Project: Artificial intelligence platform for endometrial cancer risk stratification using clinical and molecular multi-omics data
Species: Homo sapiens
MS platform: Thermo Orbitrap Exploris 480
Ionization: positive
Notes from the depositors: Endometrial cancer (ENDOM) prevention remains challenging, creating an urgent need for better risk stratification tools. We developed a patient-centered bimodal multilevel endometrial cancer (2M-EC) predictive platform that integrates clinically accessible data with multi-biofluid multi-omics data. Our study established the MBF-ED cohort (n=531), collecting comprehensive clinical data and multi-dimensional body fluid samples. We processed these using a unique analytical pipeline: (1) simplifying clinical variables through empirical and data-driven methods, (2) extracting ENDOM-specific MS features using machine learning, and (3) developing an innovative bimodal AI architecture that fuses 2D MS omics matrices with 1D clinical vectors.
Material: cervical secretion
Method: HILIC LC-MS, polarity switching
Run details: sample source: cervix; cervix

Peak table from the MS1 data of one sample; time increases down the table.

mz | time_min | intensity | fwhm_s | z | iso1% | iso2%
323.233 | 1.79 | 3.3e5 | 5 | - | - | -
367.284 | 1.79 | 2.8e5 | 5 | - | - | -
165.066 | 1.79 | 2.7e5 | 5 | - | - | -
90.291 | 1.79 | 2.6e5 | 15 | - | - | -
385.317 | 1.80 | 2.6e6 | 15 | 1 | 22 | -
792.550 | 1.80 | 1.1e6 | 13 | 1 | 49 | -
814.575 | 1.80 | 6.7e5 | 11 | - | - | -
782.663 | 1.80 | 5.5e5 | 12 | - | - | -
88.051 | 1.80 | 5.1e5 | 15 | - | - | -
584.539 | 1.80 | 4.1e5 | 7 | - | - | -
788.517 | 1.80 | 3.8e5 | 8 | - | - | -
534.387 | 1.80 | 3.7e5 | 7 | - | - | -
182.092 | 1.80 | 3.1e5 | 5 | - | - | -
531.291 | 1.80 | 3.1e5 | 6 | - | - | -
288.290 | 1.80 | 2.6e5 | 7 | - | - | -
504.309 | 1.80 | 2.4e5 | 10 | - | - | -
247.094 | 1.81 | 8.5e5 | 23 | - | - | -
777.545 | 1.81 | 6.6e5 | 23 | 2 | 104 | -
226.191 | 1.81 | 5.1e5 | 7 | - | - | -
89.060 | 1.81 | 4.1e5 | 16 | - | - | -
524.374 | 1.81 | 4.0e5 | 9 | - | - | -
626.522 | 1.81 | 3.7e5 | 11 | - | - | -
456.288 | 1.81 | 3.6e5 | 11 | - | - | -
128.071 | 1.81 | 2.6e5 | 9 | - | - | -
795.569 | 1.81 | 2.5e5 | 7 | - | - | -
814.626 | 1.82 | 1.6e6 | 15 | 1 | 47 | -
767.539 | 1.82 | 5.7e5 | 15 | - | - | -
426.269 | 1.82 | 4.0e5 | 14 | - | - | -
379.219 | 1.82 | 3.6e5 | 9 | - | - | -
87.055 | 1.82 | 2.8e5 | 7 | - | - | -
324.255 | 1.82 | 2.7e5 | 11 | - | - | -
129.102 | 1.83 | 1.7e6 | 20 | - | - | -
178.107 | 1.83 | 5.7e5 | 10 | - | - | -
802.534 | 1.83 | 4.9e5 | 17 | - | - | -
413.348 | 1.83 | 4.7e5 | 16 | - | - | -
136.940 | 1.83 | 3.7e5 | 14 | - | - | -
266.173 | 1.83 | 3.5e5 | 9 | - | - | -
380.425 | 1.83 | 3.0e5 | 4 | - | - | -
585.523 | 1.83 | 2.8e5 | 3 | - | - | -
818.509 | 1.83 | 2.8e5 | 5 | - | - | -
819.609 | 1.83 | 2.2e5 | 4 | - | - | -
799.640 | 1.85 | 8.3e5 | 14 | - | - | -
154.086 | 1.85 | 5.0e5 | 13 | - | - | -
195.123 | 1.85 | 4.3e5 | 17 | - | - | -
72.081 | 1.85 | 3.4e5 | 15 | - | - | -
637.114 | 1.85 | 3.0e5 | 4 | - | - | -
603.534 | 1.85 | 2.9e5 | 3 | - | - | -
128.082 | 1.85 | 2.9e5 | 7 | - | - | -
129.066 | 1.85 | 2.9e5 | 16 | - | - | -
278.248 | 1.85 | 2.4e5 | 4 | - | - | -
766.536 | 1.86 | 8.8e5 | 19 | - | - | -
727.546 | 1.86 | 4.8e5 | 11 | - | - | -
612.761 | 1.86 | 4.4e5 | 12 | - | - | -
576.377 | 1.86 | 4.2e5 | 13 | - | - | -
118.065 | 1.86 | 2.4e5 | 11 | - | - | -
302.284 | 1.87 | 4.5e5 | 6 | - | - | -
470.296 | 1.87 | 3.3e5 | 13 | - | - | -
291.196 | 1.87 | 2.3e5 | 7 | - | - | -
813.618 | 1.88 | 3.5e6 | 19 | - | - | -
764.522 | 1.88 | 2.0e6 | 15 | 1 | 58 | -
396.420 | 1.88 | 1.5e6 | 14 | - | - | -
813.572 | 1.88 | 1.4e6 | 16 | 2 | 84 | -
728.557 | 1.88 | 5.1e5 | 18 | - | - | -
491.462 | 1.88 | 4.8e5 | 13 | - | - | -
245.733 | 1.88 | 4.5e5 | 11 | - | - | -
816.637 | 1.88 | 3.6e5 | 6 | - | - | -
231.134 | 1.89 | 8.4e5 | 7 | - | - | -
778.538 | 1.89 | 6.4e5 | 18 | - | - | -
625.518 | 1.89 | 6.0e5 | 17 | - | - | -
86.729 | 1.89 | 3.0e5 | 13 | - | - | -
171.138 | 1.89 | 2.6e5 | 8 | - | - | -
344.243 | 1.90 | 6.4e5 | 27 | - | - | -
245.113 | 1.90 | 2.4e5 | 8 | - | - | -
490.459 | 1.91 | 1.4e6 | 14 | - | - | -
548.727 | 1.91 | 9.4e5 | 11 | 3 | 74 | -
295.227 | 1.91 | 3.9e5 | 13 | - | - | -
508.303 | 1.91 | 3.4e5 | 11 | - | - | -
284.295 | 1.91 | 2.7e5 | 5 | - | - | -
114.066 | 1.92 | 5.4e5 | 20 | - | - | -
239.149 | 1.92 | 4.1e5 | 18 | - | - | -
86.097 | 1.92 | 3.8e5 | 16 | - | - | -
317.056 | 1.92 | 3.5e5 | 17 | - | - | -
237.196 | 1.92 | 3.0e5 | 13 | - | - | -
798.595 | 1.92 | 2.5e5 | 9 | - | - | -
208.118 | 1.94 | 3.4e6 | 13 | 1 | 9 | -
768.551 | 1.94 | 1.4e6 | 17 | - | - | -
623.503 | 1.94 | 1.3e6 | 15 | 1 | 40 | -
565.362 | 1.94 | 1.1e6 | 33 | - | - | -
825.559 | 1.94 | 1.1e6 | 12 | - | - | -
319.283 | 1.94 | 1.1e6 | 10 | - | - | -
736.432 | 1.94 | 4.2e5 | 8 | - | - | -
612.426 | 1.94 | 3.5e5 | 5 | - | - | -
85.076 | 1.94 | 3.2e5 | 6 | - | - | -
85.735 | 1.94 | 2.2e5 | 5 | - | - | -
822.539 | 1.95 | 2.7e6 | 13 | 1 | 50 | -
167.093 | 1.95 | 6.2e5 | 11 | - | - | -
784.489 | 1.95 | 4.3e5 | 6 | - | - | -
88.076 | 1.95 | 4.1e5 | 9 | - | - | -
185.077 | 1.95 | 3.9e5 | 16 | - | - | -
328.211 | 1.95 | 3.4e5 | 5 | - | - | -
137.071 | 1.96 | 6.6e5 | 15 | - | - | -
125.071 | 1.96 | 4.2e5 | 17 | - | - | -
187.144 | 1.96 | 4.2e5 | 15 | - | - | -
87.288 | 1.97 | 1.5e6 | 13 | - | - | -
636.780 | 1.97 | 9.3e5 | 13 | - | - | -
188.092 | 1.97 | 8.4e5 | 15 | - | - | -
85.623 | 1.97 | 4.8e5 | 13 | - | - | -
100.039 | 1.97 | 4.7e5 | 4 | - | - | -
99.092 | 1.97 | 3.6e5 | 7 | - | - | -
122.096 | 1.97 | 2.7e5 | 7 | - | - | -
318.279 | 1.98 | 3.5e6 | 9 | - | - | -
372.243 | 1.98 | 9.6e5 | 4 | - | - | -
648.380 | 1.98 | 8.3e5 | 9 | 1 | 33 | -
653.414 | 1.98 | 7.0e5 | 22 | - | - | -
81.070 | 1.98 | 3.7e5 | 19 | - | - | -
742.534 | 1.98 | 3.6e5 | 4 | - | - | -
380.331 | 1.99 | 3.6e6 | 13 | 1 | 35 | -
87.177 | 1.99 | 3.1e6 | 14 | - | - | -
824.554 | 1.99 | 2.1e6 | 13 | - | - | -
87.401 | 1.99 | 2.0e6 | 15 | - | - | -
87.512 | 1.99 | 1.0e6 | 15 | - | - | -
599.503 | 1.99 | 9.0e5 | 32 | 1 | 59 | -
539.050 | 1.99 | 4.4e5 | 7 | - | - | -
826.561 | 1.99 | 4.4e5 | 13 | - | - | -
136.087 | 1.99 | 4.0e5 | 19 | - | - | -
548.335 | 1.99 | 3.9e5 | 18 | - | - | -
740.559 | 1.99 | 3.4e5 | 17 | - | - | -
313.285 | 2.00 | 4.3e5 | 13 | - | - | -
563.403 | 2.01 | 9.7e5 | 3 | - | - | -
87.055 | 2.01 | 5.8e5 | 11 | - | - | -
198.185 | 2.02 | 1.5e6 | 9 | - | - | -
180.175 | 2.02 | 1.3e6 | 6 | - | - | -
75.100 | 2.02 | 1.2e6 | 26 | - | - | -
130.061 | 2.02 | 8.9e5 | 19 | - | - | -
700.526 | 2.02 | 7.5e5 | 11 | - | - | -
547.332 | 2.02 | 7.1e5 | 10 | - | - | -
113.046 | 2.02 | 6.9e5 | 19 | - | - | -
112.051 | 2.02 | 4.5e5 | 6 | - | - | -
702.541 | 2.02 | 4.1e5 | 10 | - | - | -
333.334 | 2.03 | 2.7e6 | 12 | - | - | -
740.522 | 2.03 | 1.5e6 | 11 | 1 | 46 | -
266.173 | 2.03 | 8.6e5 | 6 | - | - | -
134.095 | 2.03 | 7.0e5 | 8 | - | - | -
422.276 | 2.03 | 5.1e5 | 5 | - | - | -
242.284 | 2.05 | 3.2e6 | 13 | - | - | -
272.295 | 2.05 | 7.5e5 | 9 | - | - | -
190.107 | 2.05 | 7.2e5 | 7 | - | - | -
835.588 | 2.06 | 1.8e6 | 11 | - | - | -
244.191 | 2.06 | 1.2e6 | 11 | - | - | -
318.315 | 2.07 | 1.8e6 | 9 | - | - | -
173.067 | 2.07 | 1.5e6 | 11 | - | - | -
181.097 | 2.07 | 7.9e5 | 8 | - | - | -
563.737 | 2.07 | 6.5e5 | 10 | - | - | -
123.055 | 2.07 | 5.1e5 | 9 | - | - | -
772.582 | 2.08 | 1.8e6 | 15 | - | - | -
398.435 | 2.08 | 1.3e6 | 8 | - | - | -
154.123 | 2.09 | 1.2e6 | 11 | - | - | -
746.604 | 2.10 | 2.8e6 | 16 | - | - | -
304.335 | 2.10 | 1.8e6 | 11 | - | - | -
76.076 | 2.10 | 1.5e6 | 6 | - | - | -
76.074 | 2.10 | 6.7e5 | 19 | - | - | -
103.131 | 2.10 | 6.5e5 | 62 | - | - | -
770.567 | 2.12 | 8.2e5 | 13 | - | - | -
243.288 | 2.12 | 6.5e5 | 11 | - | - | -
76.326 | 2.12 | 6.0e5 | 11 | - | - | -
91.056 | 2.13 | 1.3e6 | 11 | - | - | -
134.097 | 2.13 | 1.3e6 | 11 | - | - | -
290.284 | 2.14 | 8.6e5 | 10 | - | - | -
86.728 | 2.14 | 5.9e5 | 9 | - | - | -
76.076 | 2.15 | 1.6e6 | 9 | - | - | -
643.569 | 2.15 | 7.7e5 | 11 | - | - | -
322.248 | 2.15 | 7.0e5 | 9 | - | - | -
692.405 | 2.15 | 6.4e5 | 19 | - | - | -
84.397 | 2.17 | 3.4e6 | 12 | - | - | -
84.510 | 2.17 | 1.9e6 | 11 | - | - | -
742.537 | 2.17 | 1.5e6 | 10 | - | - | -
773.586 | 2.17 | 1.1e6 | 17 | - | - | -
84.621 | 2.17 | 9.8e5 | 13 | - | - | -
1061.862 | 2.17 | 7.2e5 | 5 | - | - | -
100.076 | 2.17 | 5.6e5 | 12 | - | - | -
836.087 | 2.19 | 1.0e6 | 19 | - | - | -
272.295 | 2.19 | 7.5e5 | 9 | - | - | -
304.361 | 2.19 | 6.4e5 | 7 | - | - | -
797.527 | 2.20 | 3.1e6 | 11 | 1 | 70 | -
305.322 | 2.20 | 1.5e6 | 14 | - | - | -
563.068 | 2.20 | 1.4e6 | 7 | - | - | -
747.608 | 2.20 | 1.2e6 | 17 | - | - | -
601.519 | 2.20 | 9.4e5 | 9 | - | - | -
651.121 | 2.20 | 8.8e5 | 7 | - | - | -
768.550 | 2.20 | 7.2e5 | 10 | - | - | -
747.571 | 2.20 | 7.1e5 | 10 | - | - | -
92.057 | 2.20 | 6.7e5 | 17 | - | - | -
84.045 | 2.20 | 5.4e5 | 7 | - | - | -
97.040 | 2.21 | 6.5e5 | 15 | - | - | -
110.071 | 2.21 | 4.9e5 | 4 | - | - | -
302.284 | 2.22 | 1.8e6 | 15 | - | - | -
578.078 | 2.22 | 1.2e6 | 17 | - | - | -
719.577 | 2.22 | 5.9e5 | 5 | - | - | -
313.366 | 2.23 | 1.5e6 | 11 | - | - | -
628.538 | 2.23 | 9.1e5 | 21 | - | - | -
554.058 | 2.23 | 5.6e5 | 6 | - | - | -
858.101 | 2.24 | 9.9e5 | 15 | 2 | 87 | -
276.269 | 2.24 | 6.5e5 | 8 | - | - | -
651.454 | 2.25 | 7.7e5 | 7 | - | - | -
95.086 | 2.25 | 5.1e5 | 10 | - | - | -
120.056 | 2.25 | 3.9e5 | 4 | - | - | -
769.553 | 2.25 | 3.5e5 | 9 | - | - | -
421.273 | 2.27 | 3.0e6 | 15 | 1 | 28 | -
244.264 | 2.27 | 2.5e6 | 13 | - | - | -
744.552 | 2.27 | 2.1e6 | 13 | 1 | 55 | -
746.567 | 2.27 | 1.5e6 | 12 | - | - | -
754.536 | 2.27 | 1.5e6 | 9 | 1 | 38 | -
428.374 | 2.27 | 1.4e6 | 24 | - | - | -
603.534 | 2.27 | 7.4e5 | 18 | 1 | 54 | -
81.045 | 2.27 | 7.1e5 | 3 | - | - | -
532.351 | 2.27 | 6.9e5 | 5 | - | - | -
822.071 | 2.27 | 6.2e5 | 7 | - | - | -
344.243 | 2.27 | 6.1e5 | 9 | - | - | -
226.038 | 2.27 | 5.6e5 | 5 | - | - | -
721.477 | 2.27 | 5.5e5 | 5 | - | - | -
180.175 | 2.27 | 5.2e5 | 7 | - | - | -
81.395 | 2.27 | 5.2e5 | 7 | - | - | -
770.565 | 2.27 | 4.5e5 | 5 | - | - | -
125.071 | 2.27 | 4.0e5 | 21 | - | - | -
137.071 | 2.27 | 3.0e5 | 23 | - | - | -
577.744 | 2.28 | 1.2e6 | 13 | - | - | -
857.598 | 2.28 | 1.0e6 | 21 | 1 | 86 | -
459.229 | 2.28 | 4.8e5 | 6 | - | - | -
623.503 | 2.28 | 4.3e5 | 9 | - | - | -
81.070 | 2.28 | 3.3e5 | 4 | - | - | -
389.301 | 2.28 | 3.3e5 | 7 | - | - | -
577.482 | 2.28 | 3.2e5 | 9 | - | - | -
718.574 | 2.29 | 1.1e6 | 14 | - | - | -
198.185 | 2.29 | 5.2e5 | 7 | - | - | -
766.535 | 2.29 | 4.8e5 | 7 | - | - | -
530.287 | 2.29 | 4.5e5 | 8 | - | - | -
227.184 | 2.29 | 4.2e5 | 6 | - | - | -
384.447 | 2.29 | 3.2e5 | 10 | - | - | -
81.507 | 2.29 | 2.8e5 | 5 | - | - | -
99.055 | 2.30 | 1.1e6 | 39 | - | - | -
716.522 | 2.30 | 6.7e5 | 6 | 1 | 56 | -
770.509 | 2.30 | 6.6e5 | 8 | 1 | 46 | -
736.432 | 2.30 | 5.3e5 | 11 | - | - | -
113.046 | 2.30 | 5.1e5 | 18 | - | - | -
508.303 | 2.30 | 4.8e5 | 5 | - | - | -
114.893 | 2.30 | 4.5e5 | 11 | - | - | -
245.267 | 2.30 | 4.5e5 | 8 | - | - | -
821.570 | 2.30 | 4.4e5 | 10 | - | - | -
629.547 | 2.30 | 4.2e5 | 15 | - | - | -
838.509 | 2.30 | 4.2e5 | 5 | - | - | -
605.549 | 2.30 | 3.7e5 | 15 | - | - | -
313.155 | 2.30 | 3.6e5 | 6 | - | - | -
362.241 | 2.30 | 2.9e5 | 5 | - | - | -
412.414 | 2.30 | 2.5e5 | 8 | - | - | -
720.590 | 2.30 | 2.5e5 | 7 | - | - | -
112.896 | 2.31 | 1.8e6 | 11 | - | - | -
247.094 | 2.31 | 1.1e6 | 32 | - | - | -
235.119 | 2.31 | 9.6e5 | 13 | - | - | -
443.254 | 2.31 | 7.6e5 | 7 | - | - | -
575.503 | 2.31 | 7.5e5 | 7 | - | - | -
140.082 | 2.31 | 5.2e5 | 11 | - | - | -
310.201 | 2.31 | 4.8e5 | 9 | - | - | -
214.155 | 2.31 | 4.3e5 | 7 | - | - | -
244.191 | 2.31 | 4.2e5 | 7 | - | - | -
317.056 | 2.31 | 4.0e5 | 11 | - | - | -
298.097 | 2.31 | 3.5e5 | 6 | - | - | -
295.227 | 2.31 | 3.4e5 | 11 | - | - | -
484.363 | 2.31 | 3.3e5 | 7 | - | - | -
568.735 | 2.31 | 3.3e5 | 11 | - | - | -
279.137 | 2.31 | 3.1e5 | 3 | - | - | -
445.185 | 2.31 | 2.9e5 | 14 | - | - | -
182.092 | 2.31 | 2.4e5 | 7 | - | - | -
346.018 | 2.32 | 7.1e5 | 21 | - | - | -
578.413 | 2.32 | 6.8e5 | 5 | - | - | -
279.232 | 2.32 | 6.5e5 | 23 | - | - | -
718.537 | 2.32 | 4.7e5 | 8 | 1 | 48 | -
162.066 | 2.32 | 3.7e5 | 24 | - | - | -
654.416 | 2.32 | 3.2e5 | 13 | - | - | -
95.061 | 2.32 | 2.9e5 | 9 | - | - | -
311.269 | 2.32 | 2.6e5 | 9 | - | - | -
427.362 | 2.33 | 7.0e5 | 18 | - | - | -
361.992 | 2.33 | 6.5e5 | 13 | - | - | -
100.039 | 2.33 | 5.4e5 | 25 | - | - | -
725.809 | 2.33 | 3.7e5 | 11 | - | - | -
635.385 | 2.33 | 2.6e5 | 13 | - | - | -
365.268 | 2.33 | 2.6e5 | 6 | - | - | -
93.070 | 2.33 | 2.3e5 | 7 | - | - | -
592.754 | 2.34 | 8.0e5 | 18 | 3 | 59 | -
844.085 | 2.34 | 4.2e5 | 12 | - | - | -
113.071 | 2.34 | 2.9e5 | 17 | - | - | -
642.112 | 2.34 | 2.6e5 | 5 | - | - | -
800.580 | 2.35 | 2.2e6 | 9 | - | - | -
238.165 | 2.35 | 1.1e6 | 14 | - | - | -
96.922 | 2.35 | 8.1e5 | 13 | - | - | -
80.948 | 2.35 | 6.4e5 | 23 | - | - | -
704.522 | 2.35 | 5.7e5 | 8 | - | - | -
802.589 | 2.35 | 4.6e5 | 9 | 1 | 36 | -
822.563 | 2.35 | 4.4e5 | 7 | - | - | -
248.096 | 2.35 | 3.6e5 | 15 | - | - | -
268.104 | 2.35 | 3.5e5 | 8 | - | - | -
909.545 | 2.35 | 3.3e5 | 3 | - | - | -
826.595 | 2.35 | 3.2e5 | 9 | - | - | -
377.965 | 2.35 | 3.0e5 | 6 | - | - | -
136.087 | 2.35 | 2.6e5 | 17 | - | - | -
824.579 | 2.35 | 2.6e5 | 15 | - | - | -
168.954 | 2.35 | 2.5e5 | 12 | - | - | -
652.411 | 2.37 | 2.8e6 | 16 | 1 | 37 | -
258.280 | 2.37 | 1.1e6 | 6 | 1 | 26 | -
260.054 | 2.37 | 4.7e5 | 19 | - | - | -
568.400 | 2.37 | 4.7e5 | 7 | - | - | -
426.358 | 2.38 | 2.6e6 | 24 | - | - | -
843.584 | 2.38 | 6.3e5 | 15 | 1 | 43 | -
665.797 | 2.38 | 3.9e5 | 12 | 3 | 79 | -
796.546 | 2.38 | 3.3e5 | 8 | - | - | -
798.566 | 2.39 | 1.2e6 | 9 | 1 | 53 | -
801.583 | 2.39 | 8.2e5 | 10 | - | - | -
859.103 | 2.39 | 2.8e5 | 6 | - | - | -
743.819 | 2.39 | 2.7e5 | 8 | - | - | -
265.122 | 2.39 | 2.3e5 | 9 | - | - | -
85.076 | 2.39 | 2.3e5 | 18 | - | - | -
815.563 | 2.40 | 6.7e5 | 8 | - | - | -
89.060 | 2.40 | 2.8e5 | 15 | - | - | -
186.222 | 2.40 | 2.4e5 | 9 | - | - | -
326.341 | 2.40 | 2.4e5 | 8 | - | - | -
372.243 | 2.41 | 1.4e6 | 9 | 1 | 24 | -
880.617 | 2.41 | 4.9e5 | 9 | - | - | -
98.919 | 2.41 | 2.5e5 | 19 | - | - | -
226.217 | 2.41 | 2.3e5 | 9 | - | - | -
244.079 | 2.42 | 1.2e6 | 25 | - | - | -
285.290 | 2.42 | 3.0e5 | 11 | - | - | -
989.677 | 2.42 | 2.2e5 | 11 | 2 | 113 | -
879.613 | 2.43 | 1.1e6 | 8 | 2 | 90 | -
706.538 | 2.44 | 7.9e5 | 8 | 1 | 50 | -
137.046 | 2.44 | 6.4e5 | 13 | - | - | -
164.092 | 2.44 | 4.9e5 | 10 | - | - | -
227.176 | 2.44 | 3.6e5 | 13 | - | - | -
775.567 | 2.44 | 3.2e5 | 7 | - | - | -
248.238 | 2.45 | 7.3e5 | 7 | - | - | -
200.237 | 2.45 | 3.0e5 | 5 | - | - | -
583.410 | 2.48 | 3.2e5 | 9 | - | - | -
212.118 | 2.48 | 2.4e5 | 9 | - | - | -
772.550 | 2.49 | 3.2e6 | 7 | 1 | 48 | -
312.326 | 2.49 | 2.2e5 | 9 | - | - | -
168.066 | 2.50 | 3.2e5 | 14 | - | - | -
788.544 | 2.51 | 3.1e6 | 6 | 1 | 46 | -
865.597 | 2.51 | 4.1e5 | 13 | 2 | 108 | -
222.020 | 2.51 | 2.6e5 | 9 | - | - | -
304.319 | 2.51 | 2.6e5 | 5 | - | - | -
696.437 | 2.52 | 1.8e6 | 15 | - | - | -
186.076 | 2.52 | 1.3e6 | 19 | 1 | 13 | -
151.061 | 2.52 | 1.2e6 | 10 | - | - | -
138.055 | 2.52 | 9.1e5 | 15 | - | - | -
358.228 | 2.52 | 8.3e5 | 7 | 1 | 31 | -
212.165 | 2.52 | 6.7e5 | 21 | - | - | -
144.065 | 2.52 | 5.5e5 | 22 | - | - | -
202.217 | 2.52 | 3.4e5 | 13 | - | - | -
84.081 | 2.53 | 1.7e6 | 44 | - | - | -
104.107 | 2.53 | 1.3e6 | 10 | - | - | -
188.201 | 2.53 | 6.3e5 | 13 | - | - | -
170.970 | 2.53 | 2.8e5 | 16 | - | - | -
418.554 | 2.53 | 2.7e5 | 13 | - | - | -
401.262 | 2.53 | 2.3e5 | 5 | - | - | -
901.626 | 2.54 | 7.4e5 | 11 | 1 | 63 | -
206.046 | 2.54 | 4.9e5 | 9 | - | - | -
287.044 | 2.54 | 2.8e5 | 13 | - | - | -
332.258 | 2.54 | 2.4e5 | 9 | - | - | -
608.099 | 2.54 | 2.3e5 | 7 | - | - | -
204.087 | 2.55 | 9.4e5 | 26 | - | - | -
777.562 | 2.55 | 7.6e5 | 11 | - | - | -
697.441 | 2.55 | 6.6e5 | 16 | 1 | 33 | -
583.076 | 2.55 | 3.4e5 | 9 | - | - | -
866.598 | 2.55 | 2.7e5 | 15 | - | - | -
796.523 | 2.55 | 2.5e5 | 6 | - | - | -
607.095 | 2.56 | 7.2e5 | 10 | 3 | 92 | -
854.568 | 2.56 | 5.7e5 | 12 | - | - | -
576.377 | 2.56 | 5.7e5 | 11 | 2 | 42 | -
286.311 | 2.56 | 5.7e5 | 7 | - | - | -
874.667 | 2.56 | 3.4e5 | 10 | - | - | -
804.593 | 2.56 | 2.3e5 | 11 | - | - | -
846.637 | 2.58 | 5.0e5 | 11 | 1 | 62 | -
877.686 | 2.58 | 3.5e5 | 5 | - | - | -
342.044 | 2.58 | 3.0e5 | 10 | - | - | -
818.407 | 2.58 | 2.7e5 | 7 | - | - | -
607.062 | 2.58 | 2.2e5 | 10 | - | - | -
424.342 | 2.59 | 1.7e6 | 21 | - | - | -
751.546 | 2.59 | 1.3e6 | 13 | - | - | -
272.295 | 2.59 | 6.1e5 | 11 | - | - | -
849.656 | 2.59 | 5.6e5 | 7 | - | - | -
195.123 | 2.59 | 4.2e5 | 43 | - | - | -
888.111 | 2.59 | 3.6e5 | 4 | - | - | -
780.459 | 2.59 | 2.6e5 | 11 | - | - | -
872.652 | 2.59 | 2.3e5 | 10 | - | - | -
776.558 | 2.60 | 1.5e6 | 13 | - | - | -
774.540 | 2.60 | 1.1e6 | 9 | 1 | 55 | -
902.127 | 2.60 | 9.2e5 | 9 | - | - | -
857.588 | 2.60 | 5.4e5 | 8 | - | - | -
445.055 | 2.60 | 2.3e5 | 8 | - | - | -
778.574 | 2.61 | 7.5e5 | 10 | - | - | -
148.097 | 2.61 | 6.0e5 | 13 | - | - | -
385.273 | 2.61 | 5.2e5 | 12 | - | - | -
